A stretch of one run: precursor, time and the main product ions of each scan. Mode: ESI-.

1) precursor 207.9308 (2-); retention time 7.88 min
68.0131 9
82.0399 19
83.0240 11
87.9242 85
94.0289 8
95.0240 8
97.0394 10
103.9190 100
104.2362 7
104.9267 11
105.0450 10
106.0398 14
110.0346 8
118.9425 11
121.0393 11
123.0553 10
135.0557 10
137.0349 10
138.0659 13
139.0505 9
140.0454 9
154.0401 14
156.1656 8
166.0600 11
168.0435 10
179.9354 19
181.0513 51
181.0730 10

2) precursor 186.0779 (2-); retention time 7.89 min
65.0134 47
66.0083 10
67.4520 7
68.6110 7
77.0130 9
88.4431 7
91.0284 21
92.0241 8
102.0663 6
106.0397 30
116.0240 11
117.0444 13
118.0393 14
120.0553 29
121.0508 100
132.0554 39
144.0432 14
144.0552 58
145.0503 28
159.0297 13
159.0544 15
159.0670 83
162.8987 9
186.0790 60

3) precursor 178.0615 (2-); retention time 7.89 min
65.0133 46
65.9974 35
67.0289 40
68.0129 28
81.0444 31
82.0286 24
82.0398 100
83.0237 27
91.0289 32
95.0237 33
106.0398 32
107.0236 33
109.0395 67
110.0346 42
119.0240 37
121.0396 46
121.0507 30
123.0552 27
133.0397 30
134.0595 26
135.0552 33
136.0503 51
137.0343 36
148.0505 37
151.0497 97
151.0615 43
160.0502 37
178.0609 90

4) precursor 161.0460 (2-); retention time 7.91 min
65.0133 33
65.9974 20
66.0086 5
67.0290 9
81.0449 6
88.9900 5
90.0082 5
91.0289 28
92.0132 8
92.0240 7
96.0555 9
98.0235 15
104.0243 8
104.9849 6
106.0398 18
107.0235 9
118.0399 15
119.0239 18
119.0602 19
120.0190 15
120.0556 16
121.0269 22
132.9796 20
133.0394 6
133.0507 6
134.0346 100
134.0714 7
161.0458 36

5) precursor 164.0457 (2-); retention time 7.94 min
65.0132 26
65.9974 46
66.0084 19
67.0289 20
81.0445 28
82.0398 53
83.0239 33
91.0290 57
94.0286 25
94.0398 20
95.0241 37
97.0396 17
106.0399 21
107.0237 22
109.0393 28
119.0241 18
120.0551 26
121.0393 34
121.0503 44
122.0347 56
122.0543 17
122.0709 16
123.0186 15
134.0347 18
136.0504 22
137.0350 100
146.0347 20
164.0452 65

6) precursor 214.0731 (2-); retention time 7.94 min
65.0132 38
65.9973 16
68.0127 10
82.0397 22
83.0237 10
91.0288 19
92.0241 12
105.0444 15
106.0398 38
118.0395 17
119.0239 13
130.0393 30
132.0556 17
133.0399 11
134.0346 23
144.0555 29
145.0394 11
145.0511 25
146.0347 28
146.0712 14
157.0504 20
160.0507 65
171.0663 24
172.0491 14
172.0627 19
173.0456 26
187.0621 100
214.0735 69

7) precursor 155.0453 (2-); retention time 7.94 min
59.1577 19
67.0289 24
67.6135 19
72.7664 20
76.3167 27
87.0079 22
97.0392 34
98.0234 27
101.0134 34
110.0231 24
111.0551 21
112.0502 34
113.0345 32
128.0245 100
136.6103 22
157.2257 23

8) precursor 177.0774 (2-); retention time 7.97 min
65.0132 32
65.9973 18
66.0084 12
67.0290 17
68.0128 24
81.0444 29
82.0399 56
83.0239 13
91.0288 21
92.0241 16
106.0398 43
107.0237 17
108.0446 13
108.0553 34
109.0395 32
118.0398 16
120.0556 12
124.0510 15
132.0557 14
134.0347 19
134.0710 22
135.0550 36
135.0659 16
136.0505 33
149.0452 13
150.0292 22
150.0664 100
177.0779 70

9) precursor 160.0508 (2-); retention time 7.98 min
65.0134 16
65.9973 12
66.0085 6
77.0132 4
81.0444 4
82.0396 4
89.0132 5
91.0288 24
92.0127 3
92.0241 7
105.0446 6
106.0398 20
107.0239 5
118.0292 4
118.0398 15
119.0240 17
120.0316 8
120.0427 8
130.0397 8
131.9836 9
132.0556 8
133.0394 57
133.0508 100
142.0391 5
145.0271 3
160.0501 41

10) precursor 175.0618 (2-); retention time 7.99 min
65.0133 40
65.9973 18
67.0290 7
68.0130 9
81.0444 12
82.0398 16
89.0133 7
91.0290 26
92.0240 20
93.0080 12
105.0445 24
106.0399 30
107.0237 16
109.0398 8
118.0397 16
120.0556 10
121.0394 21
130.0401 10
132.0556 24
133.0395 33
133.0510 25
134.0348 66
145.0508 16
146.9601 12
147.0668 9
148.0505 100
157.0511 14
175.0621 69

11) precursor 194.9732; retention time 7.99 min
82.0399 6
106.0399 100
109.0393 3
130.9915 3
168.0557 5
194.9730 35

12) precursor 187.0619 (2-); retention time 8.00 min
65.0132 26
65.9972 16
66.0086 9
91.0289 13
105.0444 9
106.0395 16
107.0238 8
107.0490 10
117.0444 12
118.0398 15
119.0237 15
120.0554 7
121.0506 30
121.0595 6
125.0958 8
130.0397 14
132.0555 11
133.0399 44
142.0397 12
144.0548 7
145.0387 7
145.0505 17
146.0349 16
146.0710 9
147.0426 12
157.0507 6
160.0503 100
187.0612 57

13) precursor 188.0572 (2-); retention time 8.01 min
65.0133 49
65.9972 34
66.0086 30
82.0398 57
91.0291 31
92.0242 20
105.0445 17
106.0401 26
107.0238 24
117.0447 19
118.0397 53
119.0240 32
120.0557 17
121.0506 16
122.0343 29
125.0345 16
133.0396 23
133.0504 21
134.0348 44
145.0515 26
146.0344 20
146.0462 19
146.0714 42
147.0663 29
161.0347 17
161.0462 100
161.0818 38
188.0568 53

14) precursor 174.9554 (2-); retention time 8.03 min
65.0132 7
65.9971 3
91.0289 5
105.0444 4
106.0399 6
107.0238 4
118.0397 3
118.9650 23
121.0394 6
132.0558 5
133.0395 8
133.0511 4
134.0349 12
146.9601 100
148.0505 21
157.0511 4
174.9552 9

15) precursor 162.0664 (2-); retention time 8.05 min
65.0132 48
65.9974 22
66.0086 13
67.0291 20
68.0131 16
81.0447 24
82.0400 23
91.0288 41
92.0245 13
93.0080 13
94.0289 11
94.0406 11
105.0444 13
107.0245 12
109.0392 13
119.0478 12
119.0596 11
120.0461 11
120.0555 66
121.0399 51
121.0511 24
132.0559 17
134.0350 18
135.0188 20
135.0294 12
135.0556 88
135.0668 17
162.0659 100

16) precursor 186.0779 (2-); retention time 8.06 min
53.5433 5
62.1138 6
65.0134 36
66.0085 15
77.0132 8
81.0445 6
91.0290 15
92.0241 8
105.0445 6
106.0400 27
113.0346 5
116.0241 12
117.0444 19
118.0397 15
120.0557 29
121.0508 100
132.0556 41
144.0435 12
144.0553 54
145.0509 24
156.7334 5
159.0303 18
159.0545 10
159.0667 76
186.0791 64

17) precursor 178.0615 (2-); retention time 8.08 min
65.0134 21
65.9972 46
67.0291 30
68.0130 31
81.0445 44
82.0399 91
83.0240 34
95.0244 28
97.0390 24
100.0190 20
106.0398 27
107.0237 42
108.0556 24
109.0395 57
110.0344 31
119.0237 51
121.0394 41
121.0499 20
133.0398 27
135.0552 35
136.0504 72
137.0347 36
148.0500 35
150.0661 26
151.0499 100
151.0618 51
160.0505 42
178.0597 78

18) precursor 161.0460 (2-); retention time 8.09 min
65.0134 33
65.9973 20
66.0084 7
77.0131 5
81.0445 6
91.0290 31
92.0126 6
92.0237 10
96.0554 9
98.0235 9
104.0237 8
104.9849 5
106.0397 17
107.0238 11
116.9853 6
118.0394 14
119.0239 16
119.0602 19
120.0188 15
120.0550 16
121.0271 16
131.0347 6
132.9798 16
133.0389 9
133.0505 7
134.0346 100
134.0706 8
161.0458 37

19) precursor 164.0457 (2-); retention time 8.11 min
65.0132 35
65.9973 49
66.0085 19
67.0288 21
68.0127 23
81.0443 25
82.0282 22
82.0399 67
83.0240 42
91.0290 57
94.0397 27
95.0240 36
106.0398 23
107.0237 20
109.0396 22
119.0236 25
120.0549 32
121.0395 34
121.0505 46
122.0346 50
122.0540 26
122.0705 21
123.0186 18
134.0344 24
136.0499 22
137.0346 100
137.0539 23
164.0444 60

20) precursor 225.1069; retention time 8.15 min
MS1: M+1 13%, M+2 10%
107.0364 3
137.0345 71
152.0453 7
182.1006 18
198.0790 3
207.0959 2
225.1069 100

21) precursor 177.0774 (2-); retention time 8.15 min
65.0131 38
65.9973 24
67.0290 15
68.0131 19
81.0446 34
82.0399 53
83.0237 17
91.0292 16
92.0240 15
95.0233 14
105.0443 14
106.0400 56
107.0239 15
108.0554 40
109.0397 33
118.0399 15
120.0557 15
122.0350 14
123.0551 14
134.0352 29
134.0707 16
135.0551 30
135.0661 15
136.0504 21
147.0668 15
150.0301 19
150.0664 100
177.0776 71

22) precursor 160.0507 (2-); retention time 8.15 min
58.1809 4
65.0132 17
65.9972 9
66.0085 8
67.0290 4
81.0443 6
82.0396 5
89.0131 4
91.0290 20
92.0128 4
92.0241 7
105.0443 5
106.0400 19
107.0234 5
117.0446 4
118.0288 5
118.0397 13
119.0242 15
120.0332 10
120.0427 9
130.0395 8
131.9834 6
132.0553 8
133.0394 64
133.0507 100
142.0393 6
145.0267 4
160.0503 43

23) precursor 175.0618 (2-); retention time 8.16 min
65.0132 31
65.9971 17
67.0289 9
68.0128 13
81.0444 9
82.0398 15
91.0287 20
92.0126 8
92.0238 13
93.0080 17
105.0446 21
106.0399 35
107.0235 18
118.0396 16
120.0554 10
121.0395 30
122.0347 9
130.0402 9
132.0554 25
133.0394 37
133.0508 21
134.0348 57
145.0505 13
146.9608 8
147.0662 11
148.0505 100
157.0509 17
175.0619 66

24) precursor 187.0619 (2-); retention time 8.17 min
65.0133 29
65.9972 21
66.0084 13
68.0130 10
91.0288 20
92.0242 8
105.0446 13
106.0395 22
117.0446 11
118.0395 17
119.0236 18
120.0556 7
121.0505 33
130.0398 17
132.0558 12
133.0395 48
133.0505 10
134.0346 9
142.0401 10
144.0558 11
145.0392 8
145.0507 23
146.0350 16
146.0712 10
147.0424 15
157.0509 10
160.0503 100
187.0612 62

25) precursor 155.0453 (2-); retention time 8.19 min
50.4679 16
58.0285 26
58.1777 16
59.0125 16
59.2996 17
65.0133 25
75.3039 17
83.0235 28
84.0077 19
84.0443 20
85.7206 16
89.0131 20
96.0079 33
97.0394 31
98.0235 38
98.0342 18
101.0132 35
112.0501 33
113.0349 19
128.0243 100
137.0346 30
151.5689 15

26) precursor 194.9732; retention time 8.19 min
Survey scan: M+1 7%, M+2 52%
82.0396 6
106.0399 100
168.0557 5
194.9731 34

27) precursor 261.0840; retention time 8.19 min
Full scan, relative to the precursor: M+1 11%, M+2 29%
81.0894 4
82.0397 6
83.0240 6
87.9263 4
137.0340 24
182.1006 6
225.1073 100
225.7657 4
241.8633 4

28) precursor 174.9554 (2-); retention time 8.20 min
65.0132 8
65.9972 3
82.0398 3
91.0289 6
92.0244 4
93.0080 3
105.0446 5
106.0397 7
107.0237 5
118.0398 3
118.9650 20
121.0397 6
132.0562 5
133.0393 8
133.0507 5
134.0348 14
146.9601 100
148.0505 25
157.0508 4
174.9555 9

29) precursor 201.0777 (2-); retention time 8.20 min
65.0133 28
65.9971 20
66.0085 18
82.0399 28
91.0290 27
101.0688 12
105.0446 23
106.0396 28
107.0240 13
120.0551 19
121.0393 15
121.0507 12
130.0399 20
132.0550 47
133.0395 32
133.0503 20
142.0401 12
144.0554 19
147.0553 32
147.0668 17
148.0509 13
156.0551 17
158.0715 13
159.0668 26
160.0506 42
174.0645 100
174.0806 19
201.0756 74

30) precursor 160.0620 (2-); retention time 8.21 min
58.1777 4
58.1806 4
65.0133 15
65.9973 8
66.0085 6
77.0132 5
81.0446 4
82.0397 5
89.0134 5
91.0290 24
92.0129 3
92.0241 8
105.0446 5
106.0399 19
117.0444 4
118.0286 7
118.0397 10
119.0239 15
120.0317 7
120.0426 7
130.0397 6
131.9837 8
132.0554 7
133.0394 58
133.0507 100
142.0395 4
160.0627 5

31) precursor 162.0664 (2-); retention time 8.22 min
65.0133 59
65.9974 32
67.0289 31
68.0129 16
80.0130 12
81.0444 19
82.0286 12
82.0398 19
83.0241 12
91.0290 46
92.0245 17
93.0444 12
94.0285 17
105.0446 22
106.0400 16
107.0234 14
109.0396 15
119.0471 13
119.0602 18
120.0555 83
121.0395 66
121.0507 54
132.0557 22
134.0349 15
135.0187 22
135.0556 100
135.0668 22
162.0656 91

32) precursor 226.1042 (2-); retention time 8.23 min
107.0367 4
108.0398 4
137.0346 74
138.0383 100
152.0455 8
153.0486 9
153.0611 4
182.1004 6
183.1042 44
208.0999 7

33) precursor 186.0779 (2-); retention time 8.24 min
65.0132 37
66.0085 9
79.5347 5
81.0443 9
89.0134 5
90.3513 5
91.0289 16
92.0243 8
105.0441 7
106.0397 30
116.0241 15
117.0445 16
118.0391 13
120.0432 6
120.0551 21
120.3705 5
121.0508 100
131.0345 6
132.0556 41
141.0436 7
144.0434 8
144.0555 58
145.0387 5
145.0512 25
159.0296 5
159.0542 14
159.0665 69
186.0795 51

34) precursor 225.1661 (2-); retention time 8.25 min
107.0364 5
137.0346 100
152.0453 12
182.1006 22
207.0954 3

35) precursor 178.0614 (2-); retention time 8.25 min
65.0132 51
65.9972 41
67.0289 29
81.0444 32
82.0398 77
83.0237 25
91.0290 27
95.0238 42
97.0396 33
105.0443 25
106.0398 40
107.0236 34
108.0551 26
109.0396 71
110.0346 34
119.0236 52
121.0394 39
121.0498 22
124.0504 24
133.0396 25
135.0551 29
136.0504 60
137.0347 35
148.0505 37
151.0499 91
151.0617 40
160.0506 45
178.0604 100

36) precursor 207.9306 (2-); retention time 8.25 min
65.0133 9
65.9971 10
68.0131 14
82.0285 13
82.0399 24
83.0237 11
87.9240 86
94.0289 11
97.0390 12
103.9190 100
104.9268 17
105.0445 15
106.0398 21
109.0389 10
123.9451 9
124.0503 13
135.0552 11
138.0664 12
140.0453 9
149.0347 11
154.0400 16
156.0563 9
157.6881 9
166.0620 12
168.0431 10
179.9348 20
181.0508 62
194.6660 9

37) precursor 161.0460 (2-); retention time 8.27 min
65.0133 38
65.9973 20
66.0086 9
66.0335 4
67.0288 5
68.0129 6
81.0082 5
91.0291 25
92.0128 6
92.0241 11
96.0554 11
98.0235 6
104.0240 13
106.0399 19
107.0238 14
118.0400 9
119.0238 14
119.0602 21
120.0193 16
120.0555 13
121.0268 19
131.0351 5
132.9800 14
133.0397 7
133.0510 9
134.0347 100
134.0712 9
161.0454 36

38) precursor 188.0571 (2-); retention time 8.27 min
65.0131 46
65.9973 41
66.0083 30
82.0396 49
91.0288 28
92.0241 22
106.0397 24
118.0396 44
119.0246 19
120.0192 17
120.0553 25
121.0504 15
122.0346 28
125.0342 19
131.0354 14
133.0506 24
134.0346 44
145.0506 43
146.0346 19
146.0711 46
147.0297 14
147.0668 25
148.0384 15
160.0496 17
161.0452 100
161.0681 14
161.0822 20
188.0573 47

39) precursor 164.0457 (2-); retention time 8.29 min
65.0133 37
65.9974 55
66.0085 16
67.0288 23
68.0127 17
81.0445 33
82.0398 69
83.0238 43
91.0288 59
94.0285 18
94.0397 18
95.0241 36
105.0444 23
106.0397 27
107.0237 23
109.0399 34
119.0238 26
120.0552 27
121.0395 28
121.0506 42
122.0346 59
122.0543 22
123.0189 16
123.0550 22
134.0351 18
136.0506 24
137.0346 100
164.0446 64

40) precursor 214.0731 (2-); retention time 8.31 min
65.0133 35
65.9973 11
82.0396 23
91.0288 21
106.0400 43
109.0397 12
116.0233 12
118.0397 13
119.0240 13
130.0395 26
132.0554 18
133.0398 21
134.0344 20
141.0654 12
142.0396 13
144.0553 29
145.0393 12
145.0510 22
146.0350 27
147.0665 13
157.0508 27
160.0509 86
171.0664 21
172.0490 18
173.0460 20
186.0771 15
187.0618 100
214.0732 70

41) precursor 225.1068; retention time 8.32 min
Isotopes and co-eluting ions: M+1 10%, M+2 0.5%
107.0366 2
122.0234 2
137.0346 45
150.0183 2
152.0453 22
152.0569 3
182.1008 18
207.0956 3
225.1068 100

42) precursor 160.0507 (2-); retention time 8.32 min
58.1788 3
65.0133 15
65.9973 10
66.0085 8
66.0337 3
81.0445 4
82.0398 3
91.0290 26
92.0241 5
105.0448 5
106.0399 17
117.0447 5
118.0287 5
118.0399 11
119.0241 19
120.0317 7
120.0429 9
130.0400 7
131.9841 8
132.0557 8
133.0396 56
133.0510 100
142.0399 5
160.0500 40

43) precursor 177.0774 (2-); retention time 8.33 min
65.0133 46
65.9971 18
66.0083 14
67.0289 19
68.0128 31
81.0446 33
82.0398 64
83.0237 16
91.0288 14
92.0237 16
106.0397 55
107.0236 21
108.0556 41
109.0391 28
118.0394 19
120.0553 21
122.0341 14
132.0554 17
134.0345 22
134.0707 24
135.0186 14
135.0549 43
135.0664 27
136.0501 24
147.0667 13
150.0293 28
150.0662 100
177.0775 60

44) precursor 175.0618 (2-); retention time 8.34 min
65.0133 38
65.9974 15
67.0289 15
68.0130 10
81.0445 10
82.0398 14
91.0290 24
92.0241 13
93.0081 13
95.0239 9
105.0447 25
106.0400 30
107.0239 25
109.0388 8
118.0397 18
120.0555 13
121.0398 32
130.0399 10
132.0559 25
133.0395 43
133.0507 19
134.0349 59
135.0427 10
145.0506 16
147.0668 11
148.0505 100
157.0505 15
175.0616 58

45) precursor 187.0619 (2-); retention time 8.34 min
65.0133 25
65.9974 14
66.0086 10
68.0131 7
91.0288 19
105.0444 9
106.0398 14
107.0491 8
116.0241 6
117.0447 9
118.0397 11
119.0236 16
121.0510 29
130.0401 12
132.0558 11
133.0396 43
133.0506 12
134.0348 7
142.0399 9
144.0556 13
145.0390 7
145.0493 18
146.0350 17
146.0710 6
147.0427 12
157.0504 9
160.0502 100
187.0616 57

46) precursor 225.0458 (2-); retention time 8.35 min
106.0285 4
107.0364 4
122.0233 6
137.0346 100
152.0452 49
182.1007 39
207.0956 5

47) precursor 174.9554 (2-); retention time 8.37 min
65.0132 8
65.9974 5
68.0131 3
82.0399 4
91.0290 7
93.0083 3
105.0447 6
106.0400 8
107.0240 5
118.0400 5
118.9651 20
121.0397 8
132.0557 6
133.0397 11
133.0510 5
134.0349 19
145.0509 3
146.9602 100
148.0506 30
157.0515 4
174.9553 10

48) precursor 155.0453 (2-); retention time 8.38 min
55.6312 16
56.9457 17
58.0285 19
58.7517 18
65.0133 20
65.9974 18
67.0286 22
68.0127 19
74.5443 17
79.8731 16
83.0237 32
87.0073 18
89.0131 27
89.3492 17
92.6475 18
95.5267 17
98.0235 29
101.0133 63
110.0236 20
111.0198 19
112.0502 40
113.0346 21
113.8043 18
117.6716 18
128.0241 100
128.0344 28
137.0342 23
143.9597 19

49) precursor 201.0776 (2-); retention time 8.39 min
65.0131 33
65.9971 24
66.0084 23
82.0396 25
91.0286 29
92.0239 16
106.0392 24
119.0240 18
121.0400 16
121.0495 12
130.0398 16
131.0603 14
132.0553 39
133.0392 24
133.0502 17
142.0395 12
144.0554 13
147.0547 44
147.0665 17
156.0551 14
159.0537 11
159.0663 23
160.0500 34
161.0572 14
171.0660 11
174.0295 14
174.0651 100
201.0768 70

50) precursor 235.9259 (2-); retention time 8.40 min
61.1674 8
65.9974 13
81.6560 8
82.0398 14
83.0237 33
87.9240 58
88.9317 14
95.0237 10
102.9473 27
103.9190 100
106.0395 41
106.9426 11
116.9331 33
122.0353 8
122.7636 7
124.0501 10
136.0504 8
146.9375 35
150.0662 8
163.0626 8
164.9295 9
166.0606 7
168.0406 9
182.0717 12
190.9295 12
209.0814 21
209.1902 9
226.4001 7

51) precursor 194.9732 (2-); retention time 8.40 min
65.0133 3
82.0397 6
83.0239 4
106.0398 100
124.0507 3
168.0560 5
194.9731 36

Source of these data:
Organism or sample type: Homo sapiens
Instrument: Thermo Q Exactive HF hybrid Orbitrap
Preparation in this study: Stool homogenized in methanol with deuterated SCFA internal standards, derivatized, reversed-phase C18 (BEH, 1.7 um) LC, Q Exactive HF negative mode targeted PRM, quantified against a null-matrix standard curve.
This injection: clinical group: no peanut allergy; method: reversed phase C18, negative mode, targeted PRM, derivatized SCFA; time: mid-childhood; material: stool; chromatography: Reversed phase; Acquity BEH C18 (150 x 2mm, 1.7um)
Study: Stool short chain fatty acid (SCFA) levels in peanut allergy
